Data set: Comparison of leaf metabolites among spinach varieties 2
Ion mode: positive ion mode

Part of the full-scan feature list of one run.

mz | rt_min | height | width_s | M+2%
308.001 | 1.03 | 1.6e4 | 19 | -
540.613 | 1.03 | 1.4e4 | 15 | -
614.226 | 1.28 | 1.7e4 | 15 | -
394.865 | 1.28 | 1.4e4 | 6 | -
308.001 | 1.34 | 4.1e4 | 10 | 91
405.207 | 1.34 | 3.3e4 | 8 | -
1360.756 | 1.34 | 2.9e4 | 10 | -
1115.050 | 1.34 | 2.9e4 | 12 | -
690.995 | 1.34 | 2.8e4 | 14 | -
405.458 | 1.34 | 2.3e4 | 8 | -
614.216 | 1.34 | 2.2e4 | 8 | -
1103.701 | 1.34 | 2.1e4 | 14 | -
921.312 | 1.34 | 2.1e4 | 10 | -
789.706 | 1.34 | 2.0e4 | 16 | -
552.803 | 1.34 | 2.0e4 | 14 | -
394.862 | 1.34 | 1.9e4 | 12 | -
1080.214 | 1.34 | 1.9e4 | 12 | -
1381.932 | 1.34 | 1.9e4 | 8 | -
1105.561 | 1.34 | 1.7e4 | 10 | -
552.794 | 1.34 | 1.6e4 | 10 | -
1115.553 | 1.34 | 1.6e4 | 14 | -
270.146 | 1.34 | 1.6e4 | 8 | -
394.854 | 1.34 | 1.5e4 | 19 | -
425.237 | 1.34 | 1.5e4 | 14 | -
368.539 | 1.34 | 1.5e4 | 12 | -
460.672 | 1.34 | 1.4e4 | 14 | -
821.405 | 1.34 | 1.4e4 | 18 | -
614.202 | 1.37 | 1.3e4 | 10 | -
309.998 | 1.76 | 1.8e4 | 17 | -
405.207 | 1.76 | 1.3e4 | 13 | -
1362.259 | 1.76 | 1.3e4 | 13 | -
811.918 | 2.28 | 4.5e4 | 13 | -
1361.257 | 2.28 | 2.7e4 | 11 | -
308.001 | 2.28 | 2.0e4 | 20 | 101
405.207 | 2.28 | 1.5e4 | 8 | -
690.998 | 2.28 | 1.4e4 | 17 | -
614.226 | 2.28 | 1.4e4 | 15 | -
812.417 | 2.28 | 1.4e4 | 11 | -
1081.218 | 2.28 | 1.4e4 | 11 | -
309.998 | 3.59 | 1.4e4 | 14 | 31
810.887 | 3.59 | 1.4e4 | 9 | -
235.181 | 4.60 | 4.0e4 | 19 | -
325.114 | 6.27 | 4.5e4 | 8 | -
425.216 | 6.37 | 4.1e4 | 14 | -
327.631 | 6.37 | 2.7e4 | 17 | -
276.410 | 6.45 | 3.6e4 | 12 | -
635.180 | 6.54 | 4.5e4 | 5 | -
493.118 | 6.54 | 3.8e4 | 33 | -
495.115 | 6.56 | 3.0e4 | 33 | -
490.177 | 6.59 | 1.3e4 | 11 | -
522.203 | 6.62 | 2.9e4 | 9 | -
543.133 | 6.62 | 2.7e4 | 7 | -
1407.424 | 6.62 | 2.1e4 | 9 | -
523.188 | 6.62 | 2.0e4 | 9 | -
394.891 | 6.62 | 2.0e4 | 20 | -
343.124 | 6.65 | 4.4e4 | 9 | -
1027.354 | 6.65 | 3.2e4 | 9 | -
425.254 | 6.65 | 3.2e4 | 9 | -
1386.492 | 6.65 | 1.9e4 | 9 | -
345.521 | 6.65 | 1.9e4 | 15 | -
394.885 | 6.71 | 3.1e4 | 17 | -
783.216 | 6.71 | 2.5e4 | 12 | -
460.698 | 6.71 | 2.3e4 | 18 | -
425.259 | 6.71 | 2.3e4 | 15 | -
981.471 | 6.71 | 1.7e4 | 15 | -
691.061 | 6.71 | 1.4e4 | 15 | -
502.578 | 6.74 | 2.8e4 | 17 | -
614.275 | 6.74 | 1.4e4 | 10 | -
235.181 | 6.77 | 4.0e4 | 13 | -
249.207 | 6.77 | 1.6e4 | 19 | -
242.087 | 6.79 | 2.9e4 | 6 | -
379.039 | 6.79 | 1.6e4 | 17 | -
677.180 | 6.82 | 2.0e4 | 6 | -
138.055 | 6.82 | 1.9e4 | 9 | -
215.841 | 6.82 | 1.7e4 | 8 | -
746.328 | 6.82 | 1.6e4 | 8 | -
487.070 | 6.82 | 1.4e4 | 13 | -
215.842 | 6.82 | 1.3e4 | 17 | -
235.181 | 6.85 | 4.2e4 | 19 | -
215.844 | 6.85 | 1.3e4 | 17 | -
540.946 | 6.87 | 1.8e4 | 18 | -
249.206 | 6.87 | 1.5e4 | 42 | -
306.049 | 6.90 | 2.6e4 | 8 | -
726.359 | 6.97 | 3.0e4 | 9 | -
1139.649 | 7.00 | 2.2e4 | 28 | -
249.207 | 7.00 | 2.0e4 | 17 | -
540.946 | 7.03 | 2.2e4 | 26 | -
215.843 | 7.03 | 1.3e4 | 8 | -
552.797 | 7.08 | 1.7e4 | 9 | -
502.576 | 7.10 | 3.5e4 | 14 | -
308.082 | 7.13 | 4.3e4 | 4 | -
325.044 | 7.13 | 4.1e4 | 6 | -
345.511 | 7.13 | 3.1e4 | 12 | -
325.189 | 7.13 | 2.6e4 | 12 | -
359.727 | 7.13 | 2.1e4 | 17 | -
327.644 | 7.13 | 1.8e4 | 9 | -
215.333 | 7.13 | 1.5e4 | 9 | -
223.544 | 7.13 | 1.3e4 | 28 | -
502.565 | 7.15 | 4.3e4 | 14 | -
394.876 | 7.15 | 4.1e4 | 12 | -
368.551 | 7.15 | 3.2e4 | 17 | -
460.695 | 7.15 | 2.9e4 | 14 | -
154.174 | 7.15 | 1.4e4 | 30 | -
380.033 | 7.18 | 4.3e4 | 33 | -
540.612 | 7.18 | 3.7e4 | 7 | -
179.868 | 7.18 | 1.4e4 | 27 | -
1381.994 | 7.20 | 4.3e4 | 40 | -
921.355 | 7.20 | 4.1e4 | 17 | -
460.688 | 7.20 | 3.9e4 | 12 | -
460.684 | 7.20 | 3.1e4 | 36 | -
342.140 | 7.20 | 1.9e4 | 10 | -
539.610 | 7.20 | 1.5e4 | 44 | -
327.647 | 7.20 | 1.4e4 | 16 | -
425.255 | 7.23 | 4.5e4 | 15 | -
502.570 | 7.23 | 4.3e4 | 14 | -
368.556 | 7.23 | 4.0e4 | 12 | -
359.731 | 7.23 | 2.4e4 | 33 | -
325.197 | 7.23 | 2.0e4 | 14 | -
327.655 | 7.23 | 1.6e4 | 25 | -
614.227 | 7.26 | 3.9e4 | 14 | -
539.596 | 7.26 | 2.7e4 | 20 | -
359.737 | 7.26 | 2.6e4 | 62 | -
269.804 | 7.26 | 2.2e4 | 67 | -
359.741 | 7.26 | 2.1e4 | 46 | -
159.113 | 7.26 | 2.0e4 | 10 | -
215.841 | 7.26 | 1.7e4 | 24 | -
394.864 | 7.28 | 3.1e4 | 10 | -
368.537 | 7.28 | 2.8e4 | 20 | -
269.801 | 7.28 | 2.2e4 | 58 | -
179.869 | 7.28 | 2.1e4 | 21 | -
502.548 | 7.31 | 4.1e4 | 17 | -
921.319 | 7.31 | 4.1e4 | 6 | -
425.235 | 7.31 | 4.0e4 | 17 | -
460.670 | 7.31 | 3.7e4 | 14 | -
345.505 | 7.31 | 2.5e4 | 13 | -
539.588 | 7.31 | 1.8e4 | 55 | -
1103.698 | 7.31 | 1.5e4 | 16 | -
223.547 | 7.31 | 1.5e4 | 21 | -
223.549 | 7.31 | 1.5e4 | 11 | -
789.691 | 7.34 | 3.4e4 | 6 | -
394.855 | 7.34 | 3.3e4 | 20 | -
460.660 | 7.34 | 2.3e4 | 11 | -
614.211 | 7.37 | 4.3e4 | 8 | -
552.793 | 7.37 | 3.6e4 | 10 | -
502.539 | 7.37 | 2.5e4 | 18 | -
345.499 | 7.37 | 1.8e4 | 10 | -
1140.653 | 7.37 | 1.7e4 | 31 | -
263.017 | 7.39 | 1.9e4 | 25 | -
215.843 | 7.39 | 1.8e4 | 43 | -
269.801 | 7.39 | 1.6e4 | 75 | -
789.718 | 7.42 | 3.9e4 | 13 | -
502.555 | 7.42 | 3.5e4 | 29 | -
1105.587 | 7.42 | 2.6e4 | 11 | -
539.599 | 7.42 | 1.9e4 | 22 | -
552.829 | 7.47 | 2.5e4 | 17 | -
789.750 | 7.47 | 2.4e4 | 6 | -
368.532 | 7.53 | 1.8e4 | 14 | -
327.648 | 7.53 | 1.4e4 | 25 | -
552.811 | 7.55 | 4.5e4 | 13 | -
368.543 | 7.55 | 2.0e4 | 12 | -
345.512 | 7.55 | 1.4e4 | 29 | -
614.234 | 7.58 | 3.8e4 | 17 | -
829.391 | 7.58 | 1.6e4 | 28 | -
614.261 | 7.61 | 2.8e4 | 7 | -
266.233 | 7.61 | 1.4e4 | 17 | -
789.705 | 7.67 | 3.0e4 | 9 | -
540.947 | 7.67 | 2.8e4 | 37 | -
394.861 | 7.67 | 2.7e4 | 20 | -
921.315 | 7.67 | 2.6e4 | 13 | -
539.601 | 7.67 | 1.4e4 | 23 | -
345.503 | 7.67 | 1.3e4 | 5 | -
614.221 | 7.70 | 4.3e4 | 9 | -
690.995 | 7.70 | 4.2e4 | 9 | -
552.796 | 7.70 | 3.4e4 | 31 | -
502.546 | 7.70 | 2.6e4 | 7 | -
460.669 | 7.70 | 2.3e4 | 7 | -
425.234 | 7.70 | 2.3e4 | 9 | -
368.537 | 7.70 | 2.0e4 | 9 | -
379.039 | 7.73 | 2.7e4 | 58 | -
552.805 | 7.76 | 3.7e4 | 12 | -
394.867 | 7.76 | 3.4e4 | 7 | -
1381.968 | 7.76 | 2.8e4 | 27 | -
921.336 | 7.76 | 2.2e4 | 13 | -
368.543 | 7.76 | 2.0e4 | 7 | -
460.685 | 7.79 | 1.7e4 | 18 | -
460.671 | 7.88 | 1.7e4 | 14 | -
690.997 | 7.91 | 3.3e4 | 18 | -
502.548 | 7.91 | 1.6e4 | 14 | -
377.042 | 8.06 | 2.7e4 | 198 | -
614.259 | 8.06 | 1.8e4 | 9 | -
789.737 | 8.09 | 2.5e4 | 39 | -
921.349 | 8.09 | 1.7e4 | 23 | -
368.553 | 8.09 | 1.5e4 | 23 | -
394.878 | 8.12 | 2.0e4 | 12 | -
614.218 | 8.18 | 2.7e4 | 9 | -
394.855 | 8.18 | 1.8e4 | 9 | -
614.230 | 8.21 | 2.8e4 | 14 | -
540.947 | 8.23 | 3.2e4 | 44 | -
614.241 | 8.23 | 3.0e4 | 19 | -
789.716 | 8.23 | 2.4e4 | 10 | -
502.563 | 8.23 | 1.5e4 | 24 | -
425.250 | 8.26 | 1.7e4 | 16 | -
460.688 | 8.29 | 1.8e4 | 28 | -
242.991 | 8.29 | 1.5e4 | 10 | -
552.827 | 8.32 | 2.6e4 | 23 | -
222.061 | 8.35 | 1.3e4 | 21 | -
552.819 | 8.38 | 2.6e4 | 33 | -
394.875 | 8.38 | 2.2e4 | 23 | -
921.358 | 8.38 | 2.2e4 | 19 | -
1382.006 | 8.38 | 2.1e4 | 25 | -
1105.618 | 8.38 | 1.7e4 | 17 | -
541.281 | 8.38 | 1.4e4 | 44 | -
614.258 | 8.43 | 3.1e4 | 14 | -
552.834 | 8.43 | 2.4e4 | 17 | -
394.885 | 8.43 | 2.3e4 | 21 | -
502.577 | 8.43 | 2.0e4 | 16 | -
425.259 | 8.46 | 1.7e4 | 19 | -
551.352 | 8.52 | 1.4e4 | 9 | -
381.036 | 8.52 | 1.3e4 | 7 | -
691.028 | 8.55 | 2.9e4 | 23 | -
614.250 | 8.55 | 2.8e4 | 24 | -
394.881 | 8.55 | 2.1e4 | 16 | -
425.254 | 8.55 | 1.9e4 | 35 | -
502.571 | 8.55 | 1.9e4 | 21 | -
460.692 | 8.55 | 1.8e4 | 18 | -
266.233 | 8.55 | 1.4e4 | 60 | -
368.556 | 8.55 | 1.3e4 | 21 | -
789.756 | 8.61 | 2.4e4 | 40 | -
425.263 | 8.61 | 1.8e4 | 22 | -
921.374 | 8.61 | 1.8e4 | 40 | -
552.854 | 8.67 | 2.1e4 | 11 | -
789.786 | 8.67 | 2.1e4 | 15 | -
394.902 | 8.67 | 1.9e4 | 9 | -
502.598 | 8.67 | 1.6e4 | 13 | -
460.717 | 8.67 | 1.3e4 | 11 | -
614.241 | 8.71 | 2.1e4 | 20 | -
266.233 | 8.71 | 1.7e4 | 9 | -
552.846 | 8.74 | 2.0e4 | 11 | -
394.886 | 8.77 | 1.8e4 | 16 | -
691.036 | 8.80 | 2.2e4 | 24 | -
1382.041 | 8.86 | 2.0e4 | 27 | -
691.046 | 8.89 | 2.8e4 | 35 | -
614.266 | 8.89 | 2.7e4 | 31 | -
552.840 | 8.89 | 2.3e4 | 29 | -
1105.647 | 8.89 | 1.6e4 | 20 | -
810.386 | 8.92 | 1.7e4 | 117 | -
540.947 | 8.95 | 2.3e4 | 60 | -
789.768 | 8.95 | 2.0e4 | 36 | -
394.891 | 8.95 | 1.9e4 | 21 | -
425.266 | 8.95 | 1.6e4 | 25 | -
460.704 | 8.95 | 1.4e4 | 16 | -
266.233 | 8.98 | 1.3e4 | 36 | -
789.743 | 9.04 | 1.7e4 | 13 | -
1105.616 | 9.04 | 1.4e4 | 11 | -
552.825 | 9.04 | 1.4e4 | 12 | -
394.873 | 9.04 | 1.4e4 | 9 | -
921.357 | 9.04 | 1.4e4 | 12 | -
691.063 | 9.10 | 2.2e4 | 9 | -
552.850 | 9.10 | 2.0e4 | 21 | -
789.784 | 9.10 | 1.7e4 | 9 | -
394.895 | 9.10 | 1.7e4 | 25 | -
906.427 | 9.12 | 3.2e4 | 45 | -
614.276 | 9.12 | 2.5e4 | 14 | -
210.061 | 9.16 | 2.2e4 | 9 | -
614.259 | 9.21 | 2.6e4 | 9 | -
691.018 | 9.27 | 2.9e4 | 8 | -
614.241 | 9.27 | 2.8e4 | 8 | -
552.819 | 9.27 | 2.4e4 | 10 | -
789.732 | 9.27 | 2.2e4 | 12 | -
394.874 | 9.27 | 2.1e4 | 10 | -
460.685 | 9.27 | 1.8e4 | 10 | -
425.245 | 9.27 | 1.8e4 | 15 | -
921.344 | 9.27 | 1.6e4 | 13 | -
502.562 | 9.27 | 1.5e4 | 15 | -
438.981 | 9.27 | 1.5e4 | 27 | -
368.549 | 9.27 | 1.5e4 | 8 | -
394.879 | 9.30 | 2.2e4 | 8 | -
1105.615 | 9.30 | 1.7e4 | 8 | -
368.558 | 9.30 | 1.6e4 | 20 | -
402.088 | 9.30 | 1.5e4 | 26 | -
437.973 | 9.30 | 1.4e4 | 31 | -
210.061 | 9.32 | 2.5e4 | 10 | -
423.018 | 9.32 | 1.5e4 | 22 | -
906.929 | 9.35 | 3.7e4 | 31 | -
230.991 | 9.35 | 2.3e4 | 26 | -
614.227 | 9.38 | 2.1e4 | 8 | -
210.061 | 9.41 | 2.4e4 | 12 | -
394.884 | 9.44 | 1.9e4 | 15 | -
502.577 | 9.44 | 1.8e4 | 22 | -
921.364 | 9.44 | 1.7e4 | 17 | -
425.254 | 9.47 | 2.1e4 | 19 | -
230.991 | 9.47 | 1.9e4 | 31 | -
460.690 | 9.47 | 1.7e4 | 27 | -
1105.627 | 9.47 | 1.7e4 | 10 | -
502.569 | 9.50 | 1.9e4 | 24 | -
691.000 | 9.55 | 2.6e4 | 23 | -
540.946 | 9.58 | 2.4e4 | 40 | -
425.249 | 9.58 | 1.5e4 | 11 | -
614.226 | 9.61 | 2.6e4 | 20 | -
552.807 | 9.61 | 2.4e4 | 20 | -
394.865 | 9.61 | 2.1e4 | 43 | -
502.552 | 9.61 | 1.7e4 | 19 | -
368.540 | 9.61 | 1.6e4 | 14 | -
614.234 | 9.79 | 3.0e4 | 26 | -
691.011 | 9.79 | 2.9e4 | 21 | -
789.721 | 9.79 | 2.5e4 | 23 | -
425.239 | 9.79 | 1.6e4 | 17 | -
502.559 | 9.88 | 1.7e4 | 18 | -
539.596 | 9.88 | 1.4e4 | 252 | -
425.244 | 9.88 | 1.4e4 | 9 | -
552.833 | 9.91 | 2.8e4 | 31 | -
1105.627 | 9.91 | 2.7e4 | 12 | -
394.879 | 9.91 | 2.3e4 | 33 | -
921.358 | 9.91 | 2.3e4 | 19 | -
1382.000 | 9.91 | 2.0e4 | 55 | -
460.692 | 9.91 | 2.0e4 | 26 | -
368.554 | 9.91 | 1.6e4 | 27 | -
691.025 | 9.93 | 3.5e4 | 24 | -
425.255 | 9.93 | 1.9e4 | 55 | -
789.710 | 9.96 | 2.2e4 | 17 | -
502.554 | 9.96 | 1.7e4 | 35 | -
406.146 | 9.99 | 1.6e4 | 8 | -
614.247 | 10.02 | 3.1e4 | 33 | -
552.824 | 10.02 | 2.6e4 | 47 | -
789.735 | 10.02 | 2.2e4 | 11 | -
1105.617 | 10.02 | 1.8e4 | 26 | -
222.062 | 10.05 | 2.5e4 | 8 | -
222.061 | 10.05 | 1.8e4 | 8 | -
906.428 | 10.07 | 3.9e4 | 24 | -
210.062 | 10.10 | 4.2e4 | 10 | -
210.061 | 10.10 | 3.0e4 | 19 | -
230.991 | 10.10 | 2.6e4 | 14 | -
394.886 | 10.10 | 2.1e4 | 43 | -
423.018 | 10.10 | 1.8e4 | 8 | -
437.973 | 10.10 | 1.7e4 | 17 | -
402.088 | 10.13 | 3.1e4 | 12 | -
438.981 | 10.16 | 1.7e4 | 17 | -
921.345 | 10.16 | 1.5e4 | 17 | -
906.929 | 10.18 | 3.8e4 | 25 | -
614.268 | 10.25 | 3.1e4 | 11 | -
691.050 | 10.25 | 3.1e4 | 11 | -
552.841 | 10.25 | 2.9e4 | 13 | -
394.894 | 10.25 | 2.5e4 | 11 | -
789.768 | 10.25 | 2.4e4 | 13 | -
425.267 | 10.25 | 2.1e4 | 11 | -
502.588 | 10.25 | 1.8e4 | 8 | -
368.566 | 10.25 | 1.7e4 | 11 | -
460.706 | 10.25 | 1.7e4 | 9 | -
614.260 | 10.28 | 3.3e4 | 33 | -
425.264 | 10.28 | 1.8e4 | 18 | -
691.038 | 10.31 | 3.1e4 | 33 | -
552.830 | 10.31 | 2.4e4 | 16 | -
789.753 | 10.31 | 2.3e4 | 23 | -
502.577 | 10.31 | 1.9e4 | 35 | -
1105.636 | 10.31 | 1.8e4 | 21 | -
921.372 | 10.31 | 1.8e4 | 23 | -
1382.026 | 10.31 | 1.7e4 | 13 | -
368.561 | 10.31 | 1.5e4 | 49 | -
614.254 | 10.34 | 2.8e4 | 20 | -
425.259 | 10.34 | 1.9e4 | 49 | -
460.699 | 10.34 | 1.7e4 | 35 | -
368.556 | 10.40 | 1.3e4 | 67 | -
1381.999 | 10.43 | 1.6e4 | 23 | -
502.566 | 10.43 | 1.5e4 | 28 | -
921.354 | 10.43 | 1.4e4 | 27 | -
502.581 | 10.49 | 1.7e4 | 11 | -
425.242 | 10.55 | 1.4e4 | 16 | -
502.556 | 10.55 | 1.4e4 | 21 | -
552.812 | 10.58 | 2.0e4 | 25 | -
614.243 | 10.67 | 2.7e4 | 14 | -
691.020 | 10.67 | 2.5e4 | 28 | -
812.417 | 10.67 | 1.7e4 | 62 | -
691.010 | 10.69 | 2.6e4 | 27 | -
394.870 | 10.69 | 1.7e4 | 23 | -
502.559 | 10.69 | 1.6e4 | 13 | -
394.876 | 10.73 | 1.9e4 | 32 | -
614.261 | 10.81 | 2.4e4 | 11 | -
394.886 | 10.81 | 2.1e4 | 16 | -
552.835 | 10.81 | 2.1e4 | 9 | -
789.760 | 10.81 | 2.0e4 | 18 | -
425.261 | 10.81 | 1.7e4 | 13 | -
460.700 | 10.81 | 1.5e4 | 14 | -
691.014 | 10.97 | 2.5e4 | 22 | -
614.233 | 10.97 | 2.4e4 | 14 | -
425.244 | 10.97 | 2.0e4 | 7 | -
394.870 | 10.97 | 1.9e4 | 18 | -
789.722 | 10.97 | 1.7e4 | 11 | -
368.546 | 10.97 | 1.3e4 | 9 | -
691.023 | 11.05 | 2.4e4 | 11 | -
614.240 | 11.05 | 2.3e4 | 16 | -
266.233 | 11.05 | 1.3e4 | 30 | -
614.223 | 11.14 | 2.5e4 | 19 | -
552.803 | 11.14 | 2.1e4 | 22 | -
394.862 | 11.14 | 1.8e4 | 20 | -
502.551 | 11.14 | 1.5e4 | 16 | -
690.990 | 11.20 | 2.2e4 | 22 | -
614.213 | 11.20 | 1.9e4 | 11 | -
789.696 | 11.20 | 1.8e4 | 13 | -
789.735 | 11.23 | 2.2e4 | 55 | -
541.281 | 11.23 | 1.7e4 | 17 | -
